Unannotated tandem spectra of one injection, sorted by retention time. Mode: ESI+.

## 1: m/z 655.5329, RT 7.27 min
m/z;height
115.0744;0.162
117.0894;0.312
127.1492;0.202
133.0863;0.618
134.0892;0.254
135.1087;0.150
139.1447;0.225
144.0736;0.162
177.1114;1.000
197.2254;0.266
208.1187;0.162
221.1382;0.347
222.1365;0.168
241.2513;0.208
263.1505;0.156
265.1630;0.497
283.1772;0.272
283.2640;0.162
284.2632;0.150
285.2806;0.913
286.2857;0.196
309.1903;0.306
311.2987;0.196
327.1990;0.283
329.3043;0.445
330.3060;0.191
338.1030;0.202
353.2193;0.179
369.2264;0.185
371.2237;0.272
380.2914;0.150
381.1254;0.150
397.2440;0.179
459.2790;0.416
639.4452;0.191
644.4174;0.173

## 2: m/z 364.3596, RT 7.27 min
m/z;height
97.9963;0.241
151.0957;1.000
153.1295;0.325
163.0741;0.205
197.2227;0.229
205.1977;0.229
213.0811;0.313
216.1334;0.241
237.2155;0.277
241.2222;0.229
304.1935;0.277
325.1932;0.289
347.3155;0.590
356.2204;0.265

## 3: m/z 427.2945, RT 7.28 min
m/z;height
107.0724;0.044
124.9965;0.031
125.1306;0.033
127.1468;0.044
131.0675;0.029
133.0857;0.311
134.0919;0.030
135.0995;0.027
141.1651;0.076
149.1335;0.027
151.0964;1.000
152.0978;0.101
153.1000;0.029
173.1272;0.034
175.9587;0.039
189.0667;0.030
197.2269;0.058
211.1585;0.034
229.1945;0.031
231.0523;0.043
233.0344;0.048
258.2232;0.031
283.1515;0.029
285.2793;0.043
293.2224;0.030
318.1935;0.031
325.6523;0.034
327.1250;0.027
347.3151;0.921
348.3208;0.204
385.2118;0.030
391.3389;0.030
409.3365;0.038
411.1696;0.124
411.3680;0.034
412.1799;0.030

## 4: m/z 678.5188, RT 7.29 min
m/z;height
121.0688;0.305
134.0916;0.244
145.1016;0.256
147.0986;0.256
151.1115;0.244
156.0836;0.268
171.1344;0.281
173.1299;0.256
193.1287;0.305
215.1525;0.293
218.1638;0.244
229.1102;0.293
273.2500;0.268
279.0947;0.268
283.2637;1.000
298.1556;0.256
305.0992;0.256
308.2292;0.256
337.1075;0.427
362.2534;0.244
365.1378;0.732
365.3021;0.244
377.1266;0.268
392.2440;0.378
423.2227;0.256
483.3776;0.256
537.3046;0.256
613.3289;0.256
613.4372;0.329
671.4294;0.268
674.5302;0.329
675.4528;0.341
675.5402;0.439
676.4268;0.549
676.5350;0.366
676.9496;0.573

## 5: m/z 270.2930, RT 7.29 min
m/z;height
137.1314;0.632
158.1517;0.368
226.9875;0.500
229.2095;1.000
237.1849;0.579
268.3198;0.500

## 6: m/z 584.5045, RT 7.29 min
m/z;height
127.1460;0.026
133.0856;0.181
137.1303;0.028
141.1175;0.035
142.0823;0.029
151.1153;0.026
168.1075;0.032
177.1120;0.176
190.1206;0.029
209.1554;0.040
213.1653;0.026
221.1368;0.069
241.2477;0.046
265.1631;0.085
283.1768;0.036
283.2639;0.115
284.2672;0.037
285.2787;0.125
286.2872;0.029
327.2000;0.057
329.3080;0.104
330.3029;0.029
340.0002;0.027
371.2271;0.119
372.2279;0.064
435.3633;0.036
436.3706;0.046
479.3977;0.072
483.3644;0.033
524.4171;0.044
567.4451;1.000
568.4517;0.379
569.4500;0.105
575.9256;0.026
578.8563;0.046
581.3668;0.038

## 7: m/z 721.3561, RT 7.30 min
m/z;height
105.0335;0.751
123.0465;0.188
133.0838;0.213
135.0995;0.127
177.0921;1.000
177.1167;0.127
178.0918;0.432
221.1383;0.168
232.0745;0.162
232.1312;0.122
243.1498;0.213
254.1404;0.213
255.1588;0.162
263.1375;0.127
285.8476;0.127
311.2944;0.188
329.2294;0.127
365.1364;0.299
367.1873;0.188
377.1932;0.305
378.1957;0.376
378.3051;0.132
379.2053;0.137
380.2115;0.188
392.2360;0.122
399.1848;0.122
399.8274;0.127
416.7768;0.122
508.8425;0.132
578.2978;0.173
579.2964;0.178
583.3687;0.137
701.3161;0.127
717.3611;0.162
717.4604;0.142
718.3676;0.152

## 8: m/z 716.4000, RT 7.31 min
m/z;height
105.0338;0.342
106.0377;0.052
111.0434;0.022
123.0442;0.086
123.1140;0.017
177.0910;1.000
178.0942;0.187
183.0995;0.040
199.1146;0.018
201.1084;0.022
232.1263;0.027
233.1938;0.018
235.8216;0.019
254.1341;0.023
255.1637;0.037
256.8320;0.019
295.2558;0.020
334.3380;0.018
356.3142;0.030
363.9391;0.020
377.1956;0.641
378.1996;0.166
379.1984;0.021
401.2246;0.022
448.9989;0.019
456.9539;0.018
505.2399;0.060
506.2419;0.044
523.2544;0.030
524.2599;0.022
577.3003;0.141
578.3066;0.075
699.3372;0.045
700.3427;0.020
712.1810;0.018
712.4304;0.019

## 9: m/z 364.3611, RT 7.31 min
m/z;height
104.0505;0.039
105.0352;0.123
117.0556;0.048
128.0483;0.039
129.0383;0.052
130.0362;0.037
133.0842;0.059
142.9470;0.048
151.0939;0.203
157.0253;0.050
158.0320;0.043
165.0676;0.073
176.0611;0.101
177.0686;0.093
178.0729;0.121
179.0869;0.052
182.0965;0.069
190.0657;0.044
201.0636;0.039
202.0665;0.075
203.0731;0.441
204.0797;0.425
204.1141;0.041
205.0798;0.123
206.0949;0.066
220.0775;0.052
231.0432;0.041
232.0764;0.997
233.0778;0.286
250.0865;1.000
251.0884;0.441
252.0951;0.133
285.0582;0.043
319.2760;0.062
329.1597;0.039
348.2912;0.057

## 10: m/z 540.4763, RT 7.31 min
m/z;height
91.0505;0.027
127.1527;0.022
133.0853;0.172
134.0846;0.021
177.1114;0.075
195.0703;0.025
197.2270;0.052
221.1389;0.031
229.1462;0.022
239.1499;0.030
255.2001;0.023
266.1714;0.023
283.1581;0.023
283.1834;0.028
283.2613;0.031
285.2776;0.154
307.2700;0.021
309.1583;0.025
309.1913;0.028
327.2012;0.154
328.2013;0.053
329.2074;0.022
329.3073;0.113
345.7542;0.022
370.2280;0.021
435.3663;0.064
457.3461;0.031
458.3531;0.025
465.3389;0.025
479.3926;0.031
522.5687;0.025
523.4210;1.000
524.4239;0.279
525.4268;0.051
528.8629;0.023
538.7571;0.023

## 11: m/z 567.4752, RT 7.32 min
m/z;height
97.1000;0.123
99.1179;0.101
108.0819;0.093
113.1290;0.093
117.0907;0.119
127.1481;0.157
131.0711;0.175
133.0857;1.000
134.0862;0.101
135.1040;0.093
177.1111;0.802
197.2240;0.198
221.1360;0.362
223.1576;0.097
232.0747;0.116
241.2508;0.119
265.1628;0.175
283.1803;0.101
283.2625;0.538
284.2673;0.224
285.2791;0.601
286.2833;0.116
309.1978;0.134
327.1983;0.168
329.3042;0.463
330.3052;0.149
371.2269;0.556
391.3392;0.127
438.2329;0.097
479.3922;0.112
523.4089;0.149
556.8420;0.190
564.3817;0.108
564.8651;0.149
565.3671;0.123
565.8641;0.097

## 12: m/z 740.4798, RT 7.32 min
m/z;height
105.0331;0.096
178.1039;0.014
182.1000;0.024
203.0758;0.057
204.0799;0.179
205.0822;0.053
206.0934;0.029
207.0838;0.025
232.0749;1.000
233.0786;0.220
234.0818;0.046
250.0864;0.870
251.0883;0.167
252.0933;0.021
268.1003;0.017
272.0738;0.014
303.2336;0.014
311.2952;0.014
362.2122;0.210
363.2133;0.091
378.1285;0.021
379.2370;0.241
379.2851;0.031
380.2443;0.050
381.2072;0.015
381.2428;0.025
384.1936;0.373
385.1973;0.035
402.2061;0.019
561.7994;0.016
562.2755;0.014
730.9821;0.021
737.2961;0.040
737.4819;0.022
738.2936;0.024
738.8860;0.014

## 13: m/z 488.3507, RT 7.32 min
m/z;height
105.0628;0.022
107.0859;0.022
125.0718;0.025
125.1296;0.021
133.0837;0.041
141.0635;0.024
151.0967;0.021
175.1473;0.022
177.1149;0.028
183.1028;0.024
189.1595;0.021
195.1219;0.114
227.1281;0.035
240.2412;0.022
243.1962;0.020
243.2404;0.028
245.1399;0.034
248.0444;0.023
261.2317;0.022
275.0703;0.020
285.2711;0.023
287.2003;0.032
296.2901;0.026
297.3321;0.022
300.2646;0.022
347.3233;0.021
365.3019;0.023
386.6919;0.021
391.3414;1.000
392.3448;0.291
393.3452;0.095
408.3669;0.074
409.3712;0.031
433.2610;0.022
455.3364;0.044
456.3373;0.022

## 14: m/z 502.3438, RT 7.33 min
m/z;height
98.0711;0.054
109.0991;0.065
112.0874;0.355
121.0384;0.054
123.1184;0.057
132.9818;0.054
135.0440;0.051
141.1126;1.000
142.1128;0.163
143.1206;0.051
149.0193;0.057
175.0157;0.051
177.0931;0.114
211.1064;0.060
255.2223;0.051
262.1000;0.057
265.0307;0.051
275.2022;0.051
311.2592;0.073
313.2758;0.057
315.1835;0.062
322.1813;0.051
341.1668;0.060
420.1867;0.041
438.1819;0.073
456.1854;0.041
458.2211;0.076
469.3789;0.092
470.3685;0.051
477.1772;0.062
482.3844;0.041
483.3423;0.051
487.3412;0.051
499.4433;0.068
500.4174;0.041

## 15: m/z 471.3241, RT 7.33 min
m/z;height
113.1058;0.024
113.1315;0.027
121.1016;0.025
123.0831;0.026
127.1468;0.027
133.0846;0.099
135.1133;0.050
145.1207;0.027
151.0985;0.032
153.0089;0.027
167.1062;0.024
175.0184;0.024
177.1118;0.037
195.1221;0.242
196.1253;0.072
241.2499;0.055
245.1378;0.025
267.2070;0.027
277.1416;0.025
285.2226;0.029
286.2942;0.040
316.1715;0.029
327.0744;0.025
329.2990;0.043
347.3184;0.031
375.2023;0.025
385.1921;0.025
391.3420;1.000
392.3457;0.188
397.3159;0.026
419.3457;0.026
422.3312;0.031
436.3579;0.026
455.3404;0.071
468.4318;0.031
471.3279;0.105

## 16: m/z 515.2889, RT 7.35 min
m/z;height
105.0337;0.404
106.0412;0.110
111.0410;0.105
115.0402;0.096
125.0607;0.105
157.1011;0.101
168.0275;0.105
177.0929;1.000
227.2271;0.105
239.1526;0.147
245.1441;0.183
259.1184;0.105
265.2379;0.101
275.1857;0.151
283.2652;0.596
303.2345;0.101
339.2270;0.101
369.2722;0.124
377.1967;0.225
411.2387;0.115
411.3107;0.101
435.3079;0.101
435.3784;0.124
436.3946;0.142
437.4012;0.220
438.4037;0.101
454.3141;0.105
462.3649;0.105
464.2629;0.115
498.4465;0.115
507.9100;0.101
509.8564;0.110
513.2297;0.101
513.3623;0.156
513.3808;0.128
513.3978;0.142

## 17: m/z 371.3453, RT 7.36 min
m/z;height
105.0648;0.060
106.0863;0.055
127.1504;0.081
143.1086;0.052
211.2355;0.060
247.1684;0.068
265.2544;0.071
269.1898;0.060
273.2794;0.089
274.2718;0.058
281.2809;0.079
295.1693;0.060
308.2674;0.058
310.3096;1.000
311.3130;0.354
312.3160;0.044
325.3365;0.052
339.2952;0.139
353.3591;0.050
357.2942;0.055
369.2974;0.345
369.3864;0.110

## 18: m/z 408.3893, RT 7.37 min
m/z;height
105.0710;0.040
107.0731;0.061
111.1185;0.038
113.1340;0.069
117.0878;0.038
128.1544;0.045
133.0864;0.213
160.1232;0.052
175.1157;0.036
177.1133;0.117
189.0392;0.036
195.1238;0.713
196.1272;0.042
197.1321;0.063
245.1605;0.042
251.0460;0.051
263.2272;0.034
285.2803;0.031
286.2775;0.038
303.2820;0.038
329.2985;0.067
330.3076;0.034
347.3195;0.040
363.3154;0.038
387.2629;0.047
389.3062;0.033
391.3417;1.000
392.0547;0.034
392.3464;0.218
393.3490;0.070

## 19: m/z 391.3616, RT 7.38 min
m/z;height
93.0725;0.063
105.0384;0.079
107.0693;0.076
112.0742;0.063
128.1545;0.076
133.0855;0.700
137.0266;0.066
137.1267;0.079
141.1627;0.129
142.0073;0.063
149.0255;0.089
151.0966;0.201
155.1769;0.079
156.1805;0.066
171.1136;0.086
177.1105;0.119
179.0844;0.073
183.1379;0.063
195.1226;1.000
196.1257;0.218
197.2240;0.198
211.2365;0.069
241.2560;0.073
251.0438;0.129
258.1592;0.086
260.1660;0.069
285.2809;0.129
295.2615;0.597
296.2707;0.099
296.3423;0.066
317.2083;0.066
322.2385;0.073
347.3073;0.083
355.2192;0.069
388.3918;0.317
389.4010;0.129

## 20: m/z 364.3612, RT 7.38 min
m/z;height
97.9995;0.073
99.1154;0.051
107.0674;0.051
127.1482;0.048
133.0863;0.202
141.1614;0.043
147.0503;0.054
147.1202;0.054
151.0961;1.000
152.0980;0.062
163.0753;0.054
197.2240;0.094
232.0737;0.081
235.1653;0.051
237.1543;0.078
241.2527;0.059
242.2516;0.056
247.0498;0.051
250.0819;0.059
271.2620;0.056
280.1985;0.056
285.2784;0.046
347.3161;0.758
348.3187;0.124

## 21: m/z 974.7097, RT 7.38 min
m/z;height
111.0411;0.058
117.0535;0.052
133.0850;0.055
143.1087;0.055
155.0694;0.063
160.9773;0.055
181.0881;0.055
192.1105;0.060
219.1074;0.068
254.0580;0.058
254.1309;0.063
283.2641;1.000
284.2665;0.126
285.2711;0.052
311.1120;0.063
314.1774;0.052
314.2691;0.052
322.1957;0.055
392.3463;0.068
402.8197;0.052
437.3388;0.096
451.2725;0.055
488.3253;0.088
493.2828;0.060
515.2609;0.099
516.2637;0.052
570.2997;0.052
597.3532;0.052
615.1815;0.060
786.5121;0.055
788.4536;0.060
885.0126;0.055
912.6208;0.058
927.2983;0.058
971.5273;0.055
971.7808;0.082

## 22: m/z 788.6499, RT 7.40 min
m/z;height
115.1121;0.682
133.0846;0.409
136.0718;0.182
137.1012;0.246
173.1523;1.000
177.1171;0.373
199.1203;0.191
212.1332;0.200
229.2186;0.182
231.1935;0.473
233.1770;0.200
258.1433;0.209
261.1290;0.182
277.0988;0.227
277.2246;0.273
289.2366;0.373
290.2511;0.218
311.2931;0.555
362.2269;0.227
369.2925;0.309
415.2360;0.191
433.9941;0.246
489.2570;0.182
530.1989;0.191
600.4380;0.191
610.5157;0.218
671.5421;0.182
714.5070;0.191
744.4742;0.209
771.5722;0.318
772.5806;0.464
777.4944;0.200
785.4811;0.209
785.9908;0.555
786.4902;0.291
786.9794;0.191

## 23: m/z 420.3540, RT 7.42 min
m/z;height
91.0581;0.065
95.0857;0.079
105.0713;0.079
110.1035;0.069
111.1165;0.076
127.1056;0.079
150.0282;0.083
155.0669;0.093
165.1612;0.090
171.1377;1.000
172.1378;0.224
204.1112;0.076
207.1331;0.083
220.2242;0.065
232.1748;0.076
259.2401;0.065
261.2189;0.086
279.2275;0.069
283.1548;0.072
283.2350;0.079
309.1758;0.086
314.2902;0.076
333.1938;0.065
339.2881;0.169
340.2856;0.069
365.3210;0.121
383.3293;0.065
387.3022;0.065
403.3242;0.076
404.3230;0.045
405.3404;0.069
405.3508;0.052
417.1787;0.065
418.1965;0.069
418.3221;0.045
420.3603;0.065

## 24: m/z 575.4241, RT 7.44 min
m/z;height
95.0857;0.076
121.0994;0.138
199.0950;0.091
199.1174;0.095
218.1020;0.120
221.1409;0.102
224.2007;0.084
237.2246;0.098
238.1534;0.084
244.1210;0.080
249.1102;0.087
272.8228;0.091
297.1847;0.084
309.1907;0.113
309.2802;1.000
310.2789;0.146
335.2110;0.087
337.1044;0.095
365.1348;0.116
383.2903;0.084
391.1971;0.084
393.2076;0.098
435.2830;0.080
515.3687;0.080
562.7141;0.080
566.3514;0.098
566.8823;0.204
567.3874;0.189
567.9849;0.084
569.8641;0.131
573.0519;0.098
573.2708;0.098
573.3590;0.076
573.4178;0.127

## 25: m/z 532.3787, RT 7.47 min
m/z;height
93.0687;0.043
98.0684;0.047
105.0689;0.030
123.1250;0.033
124.9918;0.043
125.0940;0.047
133.0875;0.079
135.1162;0.031
141.1147;0.098
145.1231;0.033
151.0966;0.030
177.1096;0.058
205.1492;0.030
239.1495;0.095
239.2407;0.030
241.2491;0.053
257.1720;0.044
265.2505;0.044
307.1619;0.030
309.2771;0.459
310.2831;0.082
311.2833;0.038
321.2417;0.043
353.3069;0.030
393.2017;0.032
425.8073;0.033
435.3673;1.000
436.3714;0.272
437.2330;0.030
437.3748;0.041
452.3946;0.581
453.3971;0.083
454.4001;0.035
457.3419;0.057
522.8546;0.030
525.3320;0.048

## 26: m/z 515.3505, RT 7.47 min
m/z;height
116.9674;0.058
129.0496;0.055
133.0871;0.121
144.0807;0.063
153.0901;0.055
177.0908;0.212
177.1118;0.127
192.1821;0.055
198.2291;0.096
232.1142;0.074
239.1468;0.218
243.1466;0.063
243.2241;0.058
245.1419;0.055
259.1472;0.061
271.1670;0.074
285.2756;0.063
286.2832;0.055
309.2744;0.127
310.2849;0.055
311.2277;0.055
313.2829;0.055
340.1577;0.061
347.3159;0.058
374.7711;0.085
377.1984;0.077
435.3684;1.000
436.3690;0.292
437.3748;0.080
438.0582;0.061
468.8407;0.069
477.3206;0.088
491.3567;0.063
495.3443;0.061
497.3419;0.061
513.3569;0.088

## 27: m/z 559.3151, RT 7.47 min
m/z;height
113.0593;0.448
126.0610;0.379
131.0789;0.379
144.9339;0.431
145.0991;0.379
146.0947;0.379
166.0900;0.362
170.0983;0.345
175.1324;0.431
177.1131;0.621
196.1342;0.397
221.1190;0.448
235.1622;0.379
259.1216;0.414
261.1064;0.345
265.1602;0.569
269.2845;0.362
272.2025;0.345
279.8257;0.414
293.2064;0.345
309.2776;1.000
310.2810;0.517
311.2871;0.448
317.7077;0.448
330.2282;0.345
339.8938;0.431
340.8878;0.379
367.7913;0.345
455.3437;0.362
480.4552;0.466
481.4237;0.345
557.4157;0.483

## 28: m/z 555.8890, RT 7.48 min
m/z;height
133.0864;0.642
177.1114;0.179
207.0101;0.201
267.1810;0.201
292.8479;0.172
309.2782;0.560
310.2770;0.343
315.1401;0.179
395.3725;0.194
403.2761;0.179
439.3411;0.358
473.3209;0.627
509.4884;0.209
518.3492;0.179
520.4380;0.172
529.5030;0.187
537.4280;0.448
538.4512;0.284
542.5013;0.179
544.8734;0.254
545.7663;0.209
546.8816;0.179
547.3838;0.261
548.0419;0.276
548.3692;0.306
548.7185;0.187
550.0339;0.187
553.2043;0.358
553.2715;1.000
553.3766;0.746
553.4325;0.261
553.7207;0.522
553.8936;0.276
554.0555;0.343
554.2779;0.448

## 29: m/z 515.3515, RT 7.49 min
m/z;height
105.0336;0.039
124.9874;0.048
133.0857;0.141
141.1722;0.031
151.0946;0.031
172.0694;0.028
177.0899;0.209
178.0943;0.044
194.9537;0.029
197.2243;0.039
221.1356;0.047
227.1278;0.042
230.1104;0.031
239.1488;0.402
239.2421;0.027
240.1510;0.045
241.2531;0.048
257.1667;0.039
265.2484;0.030
285.2794;0.071
309.2767;0.100
310.2781;0.059
329.3083;0.062
330.7452;0.030
341.2242;0.030
377.1969;0.053
384.2447;0.028
407.2675;0.031
435.3677;1.000
436.3725;0.316
437.3735;0.119
481.3496;0.044
512.3632;0.033
513.3308;0.027
513.3721;0.039
515.3557;0.133

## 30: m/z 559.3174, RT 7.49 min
m/z;height
95.0877;0.311
102.0654;0.297
121.0995;0.311
130.0838;0.270
142.9380;0.473
145.0800;0.365
157.0165;0.284
167.0831;0.284
199.1259;0.351
204.1255;0.379
210.1111;0.297
221.1575;0.500
239.2408;0.297
239.8655;0.284
255.1589;0.311
265.1653;0.324
273.6938;0.392
309.2784;0.662
310.2792;1.000
311.2979;0.500
344.2586;0.311
348.2611;0.284
367.2426;0.284
367.2693;0.311
377.2347;0.297
391.2964;0.338
399.3256;0.351
407.2491;0.297
435.3702;0.351
437.2723;0.270
479.3878;0.514
480.4256;0.527
525.3710;0.405
539.4496;0.392
557.2615;0.284
557.3647;0.324

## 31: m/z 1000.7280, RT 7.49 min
m/z;height
99.0442;0.080
132.9933;0.073
133.0942;0.087
137.0639;0.154
152.1004;0.098
171.1396;0.066
184.0673;0.070
195.1398;0.066
217.1958;0.066
242.1000;0.070
253.0956;0.070
279.1544;0.077
288.1379;0.070
309.2802;1.000
310.2830;0.325
335.1820;0.073
338.3708;0.070
417.1706;0.070
430.9304;0.084
457.3568;0.136
459.3626;0.077
485.2677;0.098
526.0593;0.073
532.3434;0.112
537.2584;0.070
559.2883;0.374
566.4226;0.070
603.3086;0.077
613.2845;0.087
617.4174;0.070
688.2206;0.080
864.9296;0.070
919.6375;0.070
979.9274;0.077
983.6418;0.185
998.5904;0.080

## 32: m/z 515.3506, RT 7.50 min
m/z;height
105.0323;0.058
117.0896;0.035
125.0963;0.044
133.0858;0.286
134.0899;0.042
177.0911;0.290
177.1091;0.154
187.1116;0.035
191.0720;0.044
196.1353;0.041
198.1284;0.044
221.1389;0.102
222.1424;0.037
232.0839;0.037
232.1280;0.035
239.1485;0.373
241.2511;0.041
249.7728;0.035
274.1364;0.042
276.8472;0.037
285.2750;0.087
309.2779;0.193
311.2846;0.046
327.2506;0.037
329.2138;0.044
329.3055;0.058
333.2374;0.044
406.7556;0.041
407.2811;0.039
435.3679;1.000
436.3697;0.424
437.3727;0.124
442.0203;0.037
499.8414;0.039
503.2939;0.039
512.3593;0.062

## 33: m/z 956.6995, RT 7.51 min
m/z;height
99.0410;0.058
109.0286;0.068
111.1207;0.063
123.1184;0.058
133.0863;0.055
135.1156;0.055
155.0594;0.055
159.0760;0.066
161.1312;0.066
175.1000;0.058
227.1313;0.061
231.1429;0.082
235.1287;0.066
237.1469;0.066
265.2704;0.061
270.0518;0.055
284.1761;0.055
309.2791;1.000
310.2837;0.263
311.2870;0.079
325.1746;0.058
347.2604;0.061
351.2360;0.055
353.3107;0.055
457.3468;0.089
458.3636;0.071
501.3765;0.076
512.1487;0.063
559.2871;0.242
568.3689;0.066
591.4155;0.058
778.5534;0.061
805.4257;0.076
824.5298;0.058
939.6241;0.092
940.6258;0.103

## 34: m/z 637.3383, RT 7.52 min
m/z;height
91.0551;0.171
103.0551;0.163
109.0992;0.220
119.0820;0.203
124.0821;0.171
141.1131;0.195
147.1173;0.415
148.0791;0.195
151.0152;0.171
159.0785;0.187
175.0211;0.195
199.0165;0.171
221.1427;0.179
227.0516;0.203
239.0440;0.382
239.1055;0.171
251.0911;0.211
260.9983;0.171
283.2661;0.244
286.2242;0.276
291.1561;0.187
308.0163;0.171
313.2970;0.203
316.1646;0.179
337.0241;1.000
338.0347;0.220
388.2066;0.203
389.2179;0.187
416.2493;0.195
434.2757;0.171
501.2559;0.195
501.3778;0.382
561.3709;0.187
581.2458;0.659
582.2519;0.382
588.9233;0.171

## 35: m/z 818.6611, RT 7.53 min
m/z;height
100.0797;0.344
133.0827;0.344
141.1627;0.377
152.1102;0.361
162.0891;0.312
214.0981;0.361
221.1396;0.312
225.1670;0.426
227.1343;0.344
240.1303;0.377
243.1560;0.344
261.1643;0.377
271.0558;0.312
288.1548;0.361
299.1966;0.312
299.2964;0.312
309.1758;0.377
310.3130;0.328
311.2950;0.344
317.7042;0.394
373.2640;0.361
402.3290;0.328
412.1868;0.394
425.3111;0.328
477.3294;0.328
541.3074;0.328
677.4127;0.344
721.5048;0.984
722.5079;0.721
736.4834;0.328
801.5858;1.000
802.6044;0.935
814.5583;0.410
815.2791;0.377
815.5328;0.574
817.0739;0.344

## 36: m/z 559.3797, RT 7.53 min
m/z;height
133.0843;0.255
135.0440;0.071
171.1032;0.064
175.0895;0.064
177.1117;0.187
241.2500;0.061
253.1494;0.068
260.0595;0.058
266.1487;0.061
273.2368;0.058
276.1563;0.068
283.1758;0.215
285.2758;0.261
298.1507;0.086
309.2743;0.123
311.8594;0.064
313.2689;0.080
329.3055;0.071
329.7083;0.068
396.6545;0.068
400.2739;0.058
413.3380;0.061
435.3612;0.055
440.2540;0.061
454.2210;0.061
474.2764;0.074
479.3945;1.000
480.3958;0.267
481.3949;0.196
497.4015;0.098
539.3480;0.058
543.3400;0.064
543.8730;0.058
556.3945;0.055
557.3981;0.107
557.8619;0.064

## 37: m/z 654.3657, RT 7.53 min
m/z;height
91.0543;0.063
133.1034;0.052
143.0659;0.060
147.1154;0.183
151.0210;0.055
163.0118;0.055
188.1028;0.134
189.1541;0.060
204.9642;0.055
218.0962;0.063
227.0444;0.097
243.1498;0.055
245.1379;0.055
254.9927;0.110
309.1740;0.068
311.2943;0.094
337.0255;0.448
337.1039;0.152
338.0280;0.073
351.0945;0.055
363.2795;0.060
377.1883;0.058
393.0886;0.118
394.1007;0.060
404.2135;0.068
411.3396;0.055
413.0591;0.076
443.2836;0.068
538.4156;0.058
539.0017;0.055
581.2397;0.065
582.2609;0.055
637.3038;1.000
638.3089;0.361
639.3108;0.149
651.5026;0.063

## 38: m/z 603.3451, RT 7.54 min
m/z;height
92.0606;0.152
111.0422;0.269
124.9851;0.123
129.0518;0.140
142.9379;0.328
151.0369;0.263
177.1119;0.129
180.9891;0.129
181.0827;0.129
185.0803;0.310
212.9825;0.129
217.1020;0.129
221.1338;0.129
239.0847;0.228
284.1359;0.135
285.2841;0.193
289.1275;0.129
309.2744;0.211
313.2731;0.187
327.2008;0.211
329.3004;0.222
331.1392;0.199
331.7402;0.164
435.2955;0.181
439.3326;0.164
441.3170;1.000
442.3213;0.135
455.3352;0.421
460.2578;0.129
483.3586;0.497
499.3606;0.234
523.4233;0.802
524.4532;0.392
525.4506;0.216
528.8445;0.140
594.9406;0.129

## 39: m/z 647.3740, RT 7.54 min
m/z;height
97.1048;0.100
117.0922;0.104
142.9373;0.443
149.0187;0.113
183.1029;0.181
185.0829;0.095
195.0592;0.104
206.7757;0.109
239.0883;0.312
240.0903;0.154
243.1250;0.109
244.1584;0.095
265.0981;0.145
280.0886;0.118
287.1508;0.136
292.2393;0.122
311.2944;0.104
321.0369;0.100
336.7599;0.109
337.1034;0.226
347.2528;0.213
353.1575;0.109
355.7927;0.113
365.1390;0.104
479.3367;0.145
483.3480;0.104
499.3639;0.131
527.3919;1.000
528.3940;0.371
529.3918;0.231
543.3928;0.253
567.3840;0.131
568.4760;0.113
598.3935;0.109
633.4319;0.113
644.9626;0.109

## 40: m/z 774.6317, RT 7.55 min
m/z;height
105.0812;0.198
117.0578;0.181
122.0684;0.216
133.0873;0.207
155.1337;0.164
161.1186;0.198
177.1078;0.190
209.2359;0.164
227.1987;0.138
228.1121;0.172
233.1695;0.172
260.1917;0.164
267.2688;0.164
272.1206;0.198
309.1967;0.164
311.2926;0.164
314.1739;0.164
317.1623;0.207
337.1022;0.172
343.3196;0.302
379.4234;0.172
507.2872;0.138
547.3404;0.121
568.4211;0.172
583.4214;0.267
607.4492;0.164
629.8144;0.164
673.5344;0.147
677.4784;0.836
678.4855;0.267
722.4525;0.164
757.5581;1.000
758.5746;0.250
759.5804;0.155
771.5581;0.147
772.0078;0.164

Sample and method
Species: Homo sapiens
Acquired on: maXis
Study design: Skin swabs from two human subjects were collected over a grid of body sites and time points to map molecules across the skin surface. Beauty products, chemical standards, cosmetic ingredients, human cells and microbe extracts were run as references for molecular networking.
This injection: material: skin swab
Data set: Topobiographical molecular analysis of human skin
